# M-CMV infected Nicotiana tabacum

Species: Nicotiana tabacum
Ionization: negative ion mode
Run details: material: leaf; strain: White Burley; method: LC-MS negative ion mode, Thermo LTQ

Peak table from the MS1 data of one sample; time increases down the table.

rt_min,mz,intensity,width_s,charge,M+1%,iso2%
6.11,836.7,1.6e3,8,-,-,-
6.11,98.1,1.5e3,6,-,-,-
6.11,225.2,1.3e3,17,-,-,-
6.11,651.9,1.3e3,5,-,-,-
6.11,643.5,1.2e3,10,-,-,-
6.11,577.5,1.1e3,3,-,-,-
6.11,971.8,1.0e3,5,-,-,-
6.11,785.8,9.5e2,7,-,-,-
6.12,367.5,4.4e3,2,-,-,-
6.12,772.8,3.0e3,4,-,-,-
6.12,128.1,1.7e3,11,-,-,-
6.12,965.5,1.5e3,6,-,-,-
6.12,607.6,1.4e3,3,-,-,-
6.12,852.3,1.1e3,4,-,-,-
6.12,200.2,1.1e3,5,-,-,-
6.12,341.3,1.0e3,5,-,-,-
6.13,859.7,3.6e3,9,-,-,-
6.13,803.7,2.3e3,13,-,-,-
6.13,698.7,2.1e3,6,-,-,-
6.13,865.5,2.1e3,9,-,-,-
6.13,439.6,2.0e3,5,-,-,-
6.13,100.0,2.0e3,6,-,-,-
6.13,798.6,1.6e3,6,-,-,-
6.13,730.8,1.4e3,4,-,-,-
6.13,919.3,1.4e3,5,-,-,-
6.13,388.6,1.3e3,7,-,-,-
6.13,949.6,1.2e3,5,-,-,-
6.13,973.8,1.1e3,3,-,-,-
6.13,898.2,1.0e3,5,-,-,-
6.13,675.5,2.5e3,4,-,-,-
6.13,926.4,2.1e3,13,-,-,-
6.13,953.6,2.1e3,12,-,-,-
6.13,609.6,2.1e3,9,-,-,-
6.13,407.6,1.9e3,12,-,-,-
6.13,930.7,1.8e3,5,1,93,-
6.13,952.6,1.6e3,12,-,-,-
6.13,858.7,1.6e3,5,-,-,-
6.13,428.8,1.5e3,6,-,-,-
6.13,505.6,1.5e3,10,-,-,-
6.13,507.6,1.4e3,7,-,-,-
6.13,270.5,1.4e3,7,-,-,-
6.13,463.5,9.6e2,6,-,-,-
6.13,568.4,9.5e2,6,-,-,-
6.14,922.8,4.1e3,2,-,-,-
6.14,956.8,3.1e3,9,-,-,-
6.14,829.7,2.7e3,4,-,-,-
6.14,681.6,2.4e3,8,-,-,-
6.14,535.5,2.0e3,12,-,-,-
6.14,324.5,1.9e3,2,-,-,-
6.14,506.5,1.9e3,2,-,-,-
6.14,810.4,1.6e3,3,-,-,-
6.14,766.5,1.5e3,5,-,-,-
6.14,921.7,1.3e3,7,-,-,-
6.14,977.8,1.3e3,3,-,-,-
6.14,903.5,1.2e3,10,-,-,-
6.14,946.7,1.2e3,6,-,-,-
6.14,628.8,1.0e3,16,-,-,-
6.14,689.8,7.4e2,6,-,-,-
6.14,980.5,7.0e2,3,-,-,-
6.14,881.7,5.8e2,2,-,-,-
6.15,806.5,3.1e3,6,-,-,-
6.15,844.2,2.2e3,3,-,-,-
6.15,389.4,1.9e3,4,-,-,-
6.15,587.6,1.7e3,4,-,-,-
6.15,399.4,1.5e3,6,-,-,-
6.15,944.0,1.4e3,4,-,-,-
6.15,851.7,1.3e3,3,-,-,-
6.15,611.4,1.1e3,3,-,-,-
6.15,118.1,9.6e2,3,-,-,-
6.15,605.9,9.0e2,3,-,-,-
6.15,220.3,8.4e2,5,-,-,-
6.15,883.0,7.7e2,2,-,-,-
6.16,106.3,2.6e3,11,-,-,-
6.16,656.6,2.1e3,4,-,-,-
6.16,651.1,1.6e3,3,-,-,-
6.16,635.1,1.5e3,5,-,-,-
6.16,715.7,1.3e3,9,-,-,-
6.16,612.5,1.0e3,6,-,-,-
6.16,635.8,9.4e2,4,-,-,-
6.17,845.7,5.2e3,11,-,-,-
6.17,697.6,2.7e3,9,-,-,-
6.17,896.0,1.5e3,7,-,-,-
6.17,680.7,1.5e3,5,-,-,-
6.17,451.6,1.4e3,4,-,-,-
6.17,910.1,1.4e3,5,-,-,-
6.17,692.8,1.3e3,8,-,-,-
6.17,724.6,1.2e3,3,-,-,-
6.17,601.8,9.5e2,4,-,-,-
6.17,989.0,8.1e2,9,-,-,-
6.18,356.4,2.3e3,7,-,-,-
6.18,355.3,1.9e3,2,-,-,-
6.18,858.4,1.9e3,6,-,-,-
6.18,823.7,1.8e3,4,-,-,-
6.18,94.0,1.6e3,14,-,-,-
6.18,934.7,1.5e3,1,-,-,-
6.18,741.6,1.5e3,4,-,-,-
6.18,805.6,4.6e3,8,-,-,-
6.18,411.5,1.9e3,9,-,-,-
6.18,942.4,1.8e3,4,-,-,-
6.18,757.7,1.5e3,5,-,-,-
6.18,895.4,1.4e3,4,-,-,-
6.18,425.6,1.3e3,2,-,-,-
6.18,663.7,1.3e3,2,-,-,-
6.18,799.7,1.0e3,5,-,-,-
6.18,907.7,9.5e2,3,-,-,-
6.19,280.4,5.4e3,3,-,-,-
6.19,891.5,4.0e3,10,1,46,-
6.19,495.0,1.6e3,3,-,-,-
6.19,879.7,1.2e3,4,-,-,-
6.19,957.9,1.2e3,5,-,-,-
6.19,905.6,1.2e3,4,-,-,-
6.19,825.6,9.2e2,3,-,-,-
6.19,313.4,9.2e2,5,-,-,-
6.19,982.1,8.2e2,5,-,-,-
6.19,855.6,7.3e2,6,-,-,-
6.20,181.1,1.7e3,37,-,-,-
6.20,769.7,1.1e3,6,-,-,-
6.20,841.8,7.3e2,5,-,-,-
6.20,412.1,7.1e2,4,-,-,-
6.20,607.4,4.0e3,6,-,-,-
6.20,353.2,2.2e3,6,-,-,-
6.20,776.7,1.9e3,9,-,-,-
6.20,983.6,1.6e3,3,-,-,-
6.20,756.7,1.6e3,8,-,-,-
6.20,919.7,1.5e3,3,1,63,-
6.20,583.8,1.0e3,3,-,-,-
6.20,321.3,5.7e2,4,-,-,-
6.21,370.7,5.1e3,3,-,-,-
6.21,282.6,5.1e3,6,-,-,-
6.21,712.6,5.1e3,6,-,-,-
6.21,682.8,3.7e3,2,-,-,-
6.21,734.8,3.5e3,2,-,-,-
6.21,390.3,3.5e3,4,-,-,-
6.21,662.4,3.5e3,3,-,-,-
6.21,391.1,3.2e3,3,-,-,-
6.21,355.1,3.1e3,5,-,-,-
6.21,398.9,3.1e3,4,-,-,-
6.21,667.1,3.0e3,6,-,-,-
6.21,816.7,2.7e3,4,-,-,-
6.21,714.6,2.6e3,6,-,-,-
6.21,877.7,2.4e3,10,-,-,-
6.21,474.6,2.0e3,10,-,-,-
6.21,633.6,1.9e3,5,-,-,-
6.21,828.8,1.7e3,8,-,-,-
6.21,970.5,1.7e3,2,-,-,-
6.21,690.7,1.5e3,6,-,-,-
6.21,651.4,1.4e3,4,-,-,-
6.21,866.4,1.4e3,6,-,-,-
6.21,232.2,1.2e3,17,-,-,-
6.21,881.5,1.1e3,3,-,-,-
6.21,452.6,8.1e2,2,-,-,-
6.22,753.4,5.1e3,5,-,-,-
6.22,732.8,4.4e3,12,1,74,-
6.22,820.7,4.0e3,4,-,-,-
6.22,369.5,3.8e3,2,-,-,-
6.22,805.2,3.5e3,3,-,-,-
6.22,365.3,3.4e3,1,-,-,-
6.22,608.6,3.3e3,7,-,-,-
6.22,421.4,3.2e3,1,-,-,-
6.22,625.6,2.7e3,3,-,-,-
6.22,180.1,2.5e3,24,-,-,-
6.22,349.4,2.3e3,3,-,-,-
6.22,822.8,2.2e3,4,-,-,-
6.22,668.6,2.1e3,3,-,-,-
6.22,398.4,2.1e3,4,-,-,-
6.22,493.5,2.0e3,4,-,-,-
6.22,326.6,1.8e3,3,-,-,-
6.22,969.1,1.8e3,6,-,-,-
6.22,664.9,1.7e3,2,-,-,-
6.22,933.7,1.7e3,6,-,-,-
6.22,267.3,1.7e3,5,-,-,-
6.22,728.9,1.5e3,2,-,-,-
6.22,947.5,1.5e3,5,-,-,-
6.22,810.8,1.5e3,5,-,-,-
6.22,725.0,1.5e3,4,-,-,-
6.22,521.6,1.2e3,6,-,-,-
6.22,691.7,1.1e3,6,-,-,-
6.22,649.7,1.1e3,4,-,-,-
6.22,298.4,9.3e2,8,-,-,-
6.23,843.7,3.9e3,4,1,62,-
6.23,657.9,3.1e3,4,-,-,-
6.23,807.6,2.9e3,8,-,-,-
6.23,673.6,2.7e3,2,-,-,-
6.23,687.6,2.2e3,4,-,-,-
6.23,768.6,1.7e3,6,-,-,-
6.23,420.7,1.6e3,8,-,-,-
6.23,189.1,1.6e3,12,-,-,-
6.23,750.7,1.6e3,4,-,-,-
6.23,864.3,1.6e3,11,-,-,-
6.23,932.2,1.4e3,4,-,-,-
6.23,954.9,1.2e3,2,-,-,-
6.23,850.7,1.1e3,10,-,-,-
6.23,694.8,1.0e3,4,-,-,-
6.23,997.7,9.5e2,5,-,-,-
6.23,479.3,9.4e2,4,-,-,-
6.23,485.5,8.0e2,3,-,-,-
6.23,908.7,7.0e2,5,-,-,-
6.23,501.7,6.5e2,5,-,-,-
6.23,996.6,6.2e2,4,-,-,-
6.24,835.7,3.1e3,11,-,-,-
6.24,627.6,1.6e3,9,-,-,-
6.24,842.6,1.0e3,2,-,-,-
6.24,752.9,4.7e3,3,-,-,-
6.24,717.0,2.8e3,7,-,-,-
6.24,172.2,2.1e3,13,-,-,-
6.24,956.0,2.0e3,4,-,-,-
6.24,979.1,1.4e3,2,-,-,-
6.24,725.6,7.9e2,5,-,-,-
6.25,957.4,2.5e3,8,-,-,-
6.25,681.6,1.9e3,3,-,-,-
6.25,291.3,5.8e2,5,-,-,-
6.25,961.7,5.3e2,3,-,-,-
6.26,860.6,2.2e3,1,-,-,-
6.26,893.8,9.3e2,4,-,-,-
6.26,838.6,8.7e2,6,-,-,-
6.27,242.8,3.7e3,6,-,-,-
6.27,175.1,1.4e3,7,-,-,-
6.27,392.7,9.5e2,3,-,-,-
6.27,220.4,7.6e2,9,-,-,-
6.27,362.6,7.6e2,7,-,-,-
6.27,394.9,5.9e2,10,-,-,-
6.27,993.0,5.6e2,2,-,-,-
6.27,228.9,4.0e3,11,-,-,-
6.27,160.2,1.9e3,14,-,-,-
6.27,264.8,1.7e3,7,-,-,-
6.27,824.8,5.6e2,2,-,-,-
6.27,412.9,5.3e2,4,-,-,-
6.28,286.8,1.4e3,7,-,-,-
6.28,195.0,7.5e2,17,-,-,-
6.28,454.5,5.8e2,4,-,-,-
6.29,104.1,3.8e3,25,-,-,-
6.29,118.1,1.3e3,24,-,-,-
6.29,111.1,1.3e3,5,-,-,-
6.29,432.8,1.3e3,3,-,-,-
6.29,327.3,9.0e2,2,-,-,-
6.29,378.8,8.6e2,7,-,-,-
6.29,245.0,6.4e2,16,-,-,-
6.29,386.9,6.2e2,8,-,-,-
6.29,456.8,5.5e2,5,-,-,-
6.30,254.5,4.5e3,8,-,-,-
6.30,191.1,1.2e3,26,-,-,-
6.30,221.1,9.2e2,23,-,-,-
6.30,402.9,7.0e2,9,-,-,-
6.30,436.9,5.9e2,6,-,-,-
6.30,354.7,5.7e2,3,-,-,-
6.31,198.1,1.4e3,36,-,-,-
6.31,440.7,1.2e3,7,1,35,-
6.31,272.8,1.2e3,8,-,-,-
6.31,188.2,9.2e2,24,-,-,-
6.31,507.0,7.6e2,4,-,-,-
6.31,209.1,7.1e2,17,-,-,-
6.31,416.9,6.8e2,4,-,-,-
6.31,210.1,6.3e2,30,-,-,-
6.31,325.9,5.7e2,4,-,-,-
6.32,334.9,1.5e3,4,-,-,-
6.32,384.8,7.9e2,6,-,-,-
6.32,309.2,6.7e2,7,-,-,-
6.32,431.5,5.7e2,2,-,-,-
6.32,484.7,1.2e3,7,-,-,-
6.32,356.2,6.8e2,7,-,-,-
6.32,212.1,6.7e2,25,-,-,-
6.32,389.8,5.7e2,4,-,-,-
6.32,404.1,5.4e2,5,-,-,-
6.32,363.0,5.1e2,9,-,-,-
6.33,251.0,2.0e3,9,-,-,-
6.33,162.0,1.4e3,31,-,-,-
6.33,398.9,6.9e2,8,-,-,-
6.33,252.2,6.4e2,3,-,-,-
6.33,456.3,6.2e2,3,-,-,-
6.33,110.1,6.1e2,27,-,-,-
6.33,266.5,6.0e2,2,-,-,-
6.33,388.9,5.1e2,10,-,-,-
6.34,164.1,4.4e3,25,-,-,-
6.34,370.2,7.5e2,3,-,-,-
6.35,334.3,8.1e2,3,-,-,-
6.35,431.1,6.6e2,4,-,-,-
6.35,244.0,5.7e2,14,-,-,-
6.36,144.2,2.5e3,20,-,-,-
6.36,328.3,9.8e2,5,-,-,-
6.36,230.0,6.7e2,21,-,-,-
6.36,381.0,5.0e2,4,-,-,-
6.37,146.0,4.5e3,26,-,-,-
6.37,308.5,5.7e2,4,-,-,-
6.38,207.0,1.0e3,36,-,-,-
6.38,266.9,6.3e2,12,-,-,-
6.38,331.0,5.7e2,7,-,-,-
6.38,346.9,5.5e2,10,-,-,-
6.39,250.2,1.1e3,9,-,-,-
6.39,231.0,6.3e2,23,-,-,-
6.39,176.1,5.8e2,27,-,-,-
6.39,327.1,5.7e2,6,-,-,-
6.40,88.2,2.6e3,13,-,-,-
6.40,178.2,1.2e3,12,-,-,-
6.40,220.1,5.5e2,21,-,-,-
6.40,334.0,5.1e2,4,-,-,-
6.41,247.0,7.2e2,19,-,-,-
6.41,103.0,3.3e3,50,-,-,-
6.41,108.1,6.6e2,41,-,-,-
6.42,196.1,6.1e2,18,-,-,-
6.42,313.1,5.3e2,8,-,-,-
6.47,96.1,1.7e3,43,-,-,-
6.47,329.0,9.0e2,7,-,-,-
6.48,206.3,8.6e2,3,-,-,-
6.49,237.0,9.8e2,5,-,-,-
6.49,239.0,8.4e2,30,-,-,-
6.50,88.4,3.0e3,7,-,-,-
6.53,338.2,5.0e2,4,-,-,-
6.54,372.1,5.8e2,7,-,-,-
6.55,328.3,6.1e2,5,-,-,-
6.56,156.2,9.4e2,42,-,-,-
6.57,356.4,5.6e2,3,-,-,-
6.60,192.9,1.1e3,32,-,-,-
6.60,222.3,9.0e2,3,-,-,-
6.61,90.3,2.8e3,27,-,-,-
6.61,192.2,5.7e2,25,-,-,-
6.62,82.2,5.1e2,7,-,-,-
6.63,236.2,7.4e2,19,-,-,-
6.90,90.3,2.2e3,4,-,-,-
6.96,222.1,5.1e2,5,-,-,-
7.05,160.4,1.0e3,2,-,-,-
